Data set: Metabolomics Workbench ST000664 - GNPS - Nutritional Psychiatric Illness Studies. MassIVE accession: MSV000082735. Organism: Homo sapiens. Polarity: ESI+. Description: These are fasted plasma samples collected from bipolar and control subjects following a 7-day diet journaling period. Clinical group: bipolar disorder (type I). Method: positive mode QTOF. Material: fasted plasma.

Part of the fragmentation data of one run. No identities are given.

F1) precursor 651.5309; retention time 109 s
- very strong, over 50%: 651.5297
- medium, 4 to 15%: 59.0627
- weak, up to 4%: 649.4293 / 634.4099 / 593.4757 / 591.2904 / 566.3077 / 554.4598 / 544.3307 / 485.2853 / 472.3629 / 457.3302 / 346.0302 / 217.0227

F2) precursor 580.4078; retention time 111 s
- very strong, over 50%: 522.3562
- medium, 4 to 15%: 580.4066 / 504.3471 / 184.0734

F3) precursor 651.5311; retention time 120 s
- very strong, over 50%: 651.5285
- medium, 4 to 15%: 59.0628
- weak, up to 4%: 649.4151 / 633.4181 / 595.2620 / 593.4109 / 457.3105

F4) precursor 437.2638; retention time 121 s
- very strong, over 50%: 319.1958
- strong, 15 to 50%: 377.1481 / 59.0638
- medium, 4 to 15%: 401.3352 / 377.2503 / 337.2146 / 320.2032 / 316.9770 / 256.9811 / 256.9629 / 231.0036 / 195.0354
- weak, up to 4%: 243.0969 / 229.0056

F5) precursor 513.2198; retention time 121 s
- very strong, over 50%: 513.2192 / 457.1513
- medium, 4 to 15%: 496.4077 / 495.3417 / 319.1948 / 232.9864 / 186.0797 / 185.0772 / 184.0744
- weak, up to 4%: 453.2909 / 432.3917 / 250.9869 / 195.0423 / 104.1085

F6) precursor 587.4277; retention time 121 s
- very strong, over 50%: 587.4261
- strong, 15 to 50%: 195.0372
- medium, 4 to 15%: 552.4881 / 527.1929 / 498.4271 / 401.2362 / 393.3232 / 393.2841 / 393.0266 / 280.2392 / 116.9721
- weak, up to 4%: 570.4677 / 528.2678 / 331.0720

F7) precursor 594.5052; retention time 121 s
- very strong, over 50%: 559.4671 / 184.0743
- strong, 15 to 50%: 576.4629 / 558.4653 / 541.4623
- medium, 4 to 15%: 577.4658 / 540.4448 / 536.3667 / 534.3503 / 523.4364 / 522.4128 / 462.3531 / 280.2474 / 265.2157

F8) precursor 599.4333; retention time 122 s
- very strong, over 50%: 319.1953
- medium, 4 to 15%: 526.2949 / 337.2089 / 219.1806 / 184.0711 / 59.0623
- weak, up to 4%: 597.5170 / 539.2007 / 477.1900 / 470.2306 / 364.1739 / 319.2543 / 185.0786 / 104.1080

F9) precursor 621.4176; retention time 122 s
- very strong, over 50%: 621.4139
- strong, 15 to 50%: 522.3547 / 341.1949
- medium, 4 to 15%: 603.0428 / 563.4217 / 561.3140 / 517.1831 / 466.1901 / 465.1793 / 184.0732
- weak, up to 4%: 522.2547 / 259.0121 / 232.9896 / 195.0344

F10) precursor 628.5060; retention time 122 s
- very strong, over 50%: 628.4984
- strong, 15 to 50%: 611.4706 / 593.4539 / 415.2566 / 295.2292
- medium, 4 to 15%: 611.5086 / 575.4612 / 575.4285 / 568.1963 / 281.2498 / 277.2133 / 263.2369 / 171.1066 / 133.0869

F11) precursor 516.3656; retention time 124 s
- very strong, over 50%: 516.3630
- strong, 15 to 50%: 457.2879
- medium, 4 to 15%: 457.3112 / 389.3443 / 327.2772 / 184.0693
- weak, up to 4%: 499.4116 / 492.3248 / 481.4178 / 455.8405 / 413.2486 / 359.2232 / 184.0964 / 104.1091

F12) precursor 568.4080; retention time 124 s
- very strong, over 50%: 510.3546
- strong, 15 to 50%: 184.0721
- medium, 4 to 15%: 568.4061 / 492.3459
- weak, up to 4%: 104.1074
